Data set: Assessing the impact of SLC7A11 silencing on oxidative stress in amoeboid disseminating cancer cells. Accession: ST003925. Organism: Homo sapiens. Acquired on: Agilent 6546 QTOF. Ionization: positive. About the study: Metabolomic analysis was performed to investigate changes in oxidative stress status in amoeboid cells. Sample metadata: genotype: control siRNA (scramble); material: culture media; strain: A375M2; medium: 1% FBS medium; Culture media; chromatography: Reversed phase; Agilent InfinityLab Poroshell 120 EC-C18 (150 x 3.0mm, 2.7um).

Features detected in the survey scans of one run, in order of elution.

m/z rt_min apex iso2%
176.979 8.57 5.7e3 -
198.939 8.59 1.9e4 -
132.101 8.60 1.3e4 -
196.915 8.60 1.2e4 -
279.684 8.60 7.6e3 -
283.124 8.60 7.4e3 -
410.174 8.60 6.8e3 -
110.007 8.60 6.6e3 -
198.111 8.60 6.4e3 -
102.925 8.62 3.2e4 -
249.155 8.62 3.0e4 -
124.075 8.62 2.6e4 -
261.142 8.62 2.4e4 -
170.079 8.62 1.3e4 -
106.064 8.62 1.1e4 -
126.935 8.62 9.7e3 -
282.891 8.62 6.2e3 -
218.909 8.62 5.8e3 -
227.173 8.62 5.7e3 -
278.904 8.62 5.5e3 -
184.074 8.64 3.5e4 -
202.085 8.64 2.5e4 -
156.079 8.64 1.2e4 -
585.370 8.64 8.2e3 -
339.152 8.64 6.7e3 -
610.797 8.64 5.8e3 -
252.863 8.69 1.1e4 -
450.114 8.69 7.9e3 -
226.105 8.69 6.8e3 -
264.897 8.69 6.4e3 -
610.805 8.69 6.0e3 -
242.915 8.70 2.3e4 -
276.019 8.70 2.2e4 -
591.914 8.70 1.4e4 -
434.842 8.70 1.4e4 -
613.014 8.70 1.2e4 -
310.019 8.70 1.2e4 -
164.088 8.70 1.1e4 -
461.958 8.70 1.1e4 -
418.876 8.70 1.1e4 -
246.024 8.70 8.4e3 -
455.940 8.70 8.1e3 -
220.943 8.70 7.4e3 -
136.006 8.70 6.7e3 -
284.510 8.70 6.3e3 -
764.952 8.70 5.6e3 -
109.013 8.72 3.3e4 15
135.970 8.72 3.2e4 -
529.062 8.72 2.9e4 -
196.036 8.72 2.8e4 12
164.001 8.72 2.1e4 -
337.134 8.72 2.1e4 -
569.932 8.72 2.0e4 -
152.054 8.72 1.9e4 17
377.994 8.72 1.9e4 23
166.016 8.72 1.7e4 -
742.970 8.72 1.6e4 -
358.003 8.72 1.5e4 -
198.059 8.72 1.4e4 -
383.127 8.72 1.4e4 -
122.044 8.72 1.4e4 -
551.044 8.72 1.3e4 -
120.011 8.72 1.3e4 -
169.065 8.72 1.3e4 -
150.039 8.72 1.2e4 -
396.895 8.72 1.1e4 -
258.004 8.72 9.7e3 -
597.037 8.72 9.2e3 -
124.060 8.72 9.1e3 -
399.988 8.72 8.9e3 -
515.073 8.72 8.7e3 -
375.982 8.72 8.3e3 -
442.144 8.72 8.2e3 -
456.824 8.72 8.1e3 -
138.021 8.72 7.7e3 -
353.099 8.72 7.5e3 -
409.942 8.72 6.8e3 -
761.859 8.72 6.0e3 -
154.070 8.72 5.9e3 -
140.070 8.74 2.8e4 -
547.952 8.74 2.5e4 -
430.149 8.74 1.3e4 -
338.001 8.74 1.2e4 -
152.037 8.74 1.2e4 -
122.027 8.74 1.1e4 -
212.075 8.74 1.1e4 -
585.898 8.74 1.0e4 -
387.961 8.74 7.1e3 -
726.994 8.74 7.0e3 -
451.063 8.74 5.8e3 -
598.056 8.75 1.3e4 -
771.096 8.75 1.2e4 -
100.027 8.75 9.8e3 -
755.119 8.75 7.4e3 -
321.128 8.75 7.2e3 -
275.158 8.75 5.8e3 -
179.050 8.75 5.6e3 -
229.153 8.75 5.5e3 -
384.138 8.77 3.9e4 23
122.070 8.77 3.3e4 -
127.065 8.77 1.6e4 -
431.106 8.77 1.0e4 -
253.110 8.77 1.0e4 -
297.140 8.77 8.9e3 -
123.078 8.77 6.5e3 -
475.128 8.77 6.2e3 -
541.210 8.79 3.4e4 19
576.077 8.79 3.0e4 9
604.203 8.79 1.1e4 -
114.033 8.79 7.5e3 -
799.055 8.79 7.0e3 -
557.187 8.80 2.6e4 -
623.093 8.80 2.3e4 -
594.967 8.80 2.1e4 -
431.165 8.80 1.7e4 -
243.051 8.80 1.4e4 -
1031.269 8.80 1.4e4 21
562.089 8.80 1.3e4 -
614.024 8.80 1.1e4 -
588.226 8.80 1.1e4 -
635.242 8.80 1.0e4 32
607.116 8.80 9.7e3 71
102.045 8.80 9.6e3 -
821.033 8.80 7.9e3 -
557.022 8.80 7.8e3 -
416.088 8.80 7.3e3 -
425.021 8.80 7.2e3 -
849.156 8.80 7.2e3 -
645.073 8.80 6.7e3 -
321.578 8.80 6.6e3 -
403.028 8.80 6.3e3 -
616.948 8.80 5.9e3 -
381.058 8.80 5.8e3 -
141.056 8.82 3.9e4 -
261.142 8.82 3.1e4 -
140.048 8.82 1.8e4 -
105.069 8.82 1.6e4 -
651.219 8.82 1.6e4 -
105.044 8.82 1.5e4 -
447.131 8.82 1.5e4 -
374.912 8.82 1.3e4 -
456.952 8.82 1.1e4 -
114.046 8.82 8.8e3 -
106.064 8.82 8.6e3 -
283.125 8.82 8.5e3 -
104.049 8.82 7.8e3 -
827.181 8.82 6.6e3 -
101.037 8.82 6.2e3 -
156.010 8.82 5.8e3 -
126.043 8.82 5.8e3 -
116.061 8.84 3.2e4 -
103.053 8.84 2.9e4 -
419.005 8.84 2.8e4 -
295.127 8.84 1.1e4 -
440.984 8.84 9.0e3 -
385.314 8.84 7.8e3 -
244.116 8.84 7.4e3 -
122.035 8.84 6.4e3 -
157.075 8.84 5.9e3 -
958.394 8.85 9.9e3 -
443.319 8.87 8.9e3 -
234.109 8.87 7.6e3 -
428.151 8.89 3.4e4 -
438.151 8.89 3.1e4 -
419.226 8.89 1.3e4 -
422.174 8.89 1.2e4 19
235.117 8.89 7.3e3 -
302.147 8.90 1.0e4 -
319.134 8.90 8.7e3 -
614.113 8.90 7.1e3 -
220.943 8.90 5.6e3 -
316.209 8.92 2.0e4 -
209.126 8.92 2.0e4 -
352.145 8.92 1.0e4 -
324.129 8.92 7.6e3 -
349.065 8.92 6.8e3 -
198.961 8.92 6.5e3 -
420.185 8.92 5.7e3 -
479.022 8.94 3.4e4 -
633.004 8.94 2.4e4 -
155.080 8.94 1.7e4 -
267.063 8.94 1.1e4 -
680.276 8.94 8.0e3 -
108.080 8.94 7.9e3 -
277.114 8.94 7.2e3 -
197.432 8.94 6.0e3 -
255.132 8.94 6.0e3 -
793.323 8.95 4.1e4 16
141.065 8.95 3.8e4 -
507.228 8.95 3.8e4 15
144.101 8.95 3.7e4 -
529.214 8.95 3.1e4 16
765.328 8.95 2.5e4 -
721.145 8.95 2.4e4 15
101.070 8.95 2.0e4 -
441.064 8.95 2.0e4 39
809.291 8.95 1.9e4 -
654.984 8.95 1.7e4 -
494.988 8.95 1.6e4 -
244.146 8.95 1.5e4 -
